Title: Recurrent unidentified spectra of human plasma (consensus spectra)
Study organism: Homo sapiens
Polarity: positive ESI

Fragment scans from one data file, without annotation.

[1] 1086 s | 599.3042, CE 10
mz = 599.303
rel. int. = 1000

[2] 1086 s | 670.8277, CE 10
mz = 86.095 367.233 368.156 368.236 369.158 395.228 396.231 473.716 474.217 474.719 565.298 670.827
rel. int. = 63 307 344 40 42 1000 164 567 242 35 66 615

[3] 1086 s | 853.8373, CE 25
mz = 70.065 72.080 110.071 186.123 214.118 263.138 264.142 333.167 351.177 400.198 421.700 527.741 577.274 577.776
rel. int. = 354 121 368 155 31 1000 141 37 57 34 72 64 83 44

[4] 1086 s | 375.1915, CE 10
mz = 334.159 375.191
rel. int. = 9 1000

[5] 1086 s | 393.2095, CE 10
mz = 324.893 393.209
rel. int. = 19 1000

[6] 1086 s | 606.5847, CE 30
mz = 70.065 86.097 110.072 157.134 166.061 167.093 195.088 211.119 221.104 222.087 239.114 240.118 352.198 423.235
rel. int. = 90 138 152 66 106 192 331 119 64 180 1000 100 280 66

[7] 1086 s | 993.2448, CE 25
mz = 110.071 263.138 382.188 400.197 615.793 852.932 893.699 920.963 927.713 927.962 928.213 928.464 928.715 993.245
rel. int. = 670 1000 212 476 198 192 165 173 167 365 381 281 182 776

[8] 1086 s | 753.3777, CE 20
mz = 70.063 130.048 147.074 211.143 213.085 284.123 339.201 357.212 358.215 458.260 514.177 515.181 654.381 655.384
rel. int. = 66 90 514 99 107 139 411 1000 130 260 332 65 724 209

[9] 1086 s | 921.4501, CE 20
mz = 70.061 80.944 263.136 264.139 400.196 596.246 824.741 825.408 834.071 834.406 834.740 915.444 915.775 921.450
rel. int. = 10 35 314 43 36 28 11 21 56 66 48 14 20 1000

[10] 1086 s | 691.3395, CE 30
mz = 70.062 72.078 86.094 110.069 127.084 155.079 254.148 263.137 264.141 440.673 498.284 546.713 552.235 552.570
rel. int. = 1000 91 139 184 87 452 226 474 68 114 82 78 86 86

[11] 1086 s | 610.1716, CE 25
mz = 70.065 72.080 86.096 87.055 88.039 110.071 186.123 213.087 263.139 264.142 351.177 421.701 527.741 577.274
rel. int. = 1000 165 51 113 251 430 133 100 878 134 52 49 50 50

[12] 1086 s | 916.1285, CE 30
mz = 70.061 110.068 155.078 254.147 263.136 264.140 273.132 382.185 400.195 681.351 681.685 728.709 729.044 729.378
rel. int. = 557 875 126 89 1000 128 82 89 99 81 90 115 124 80
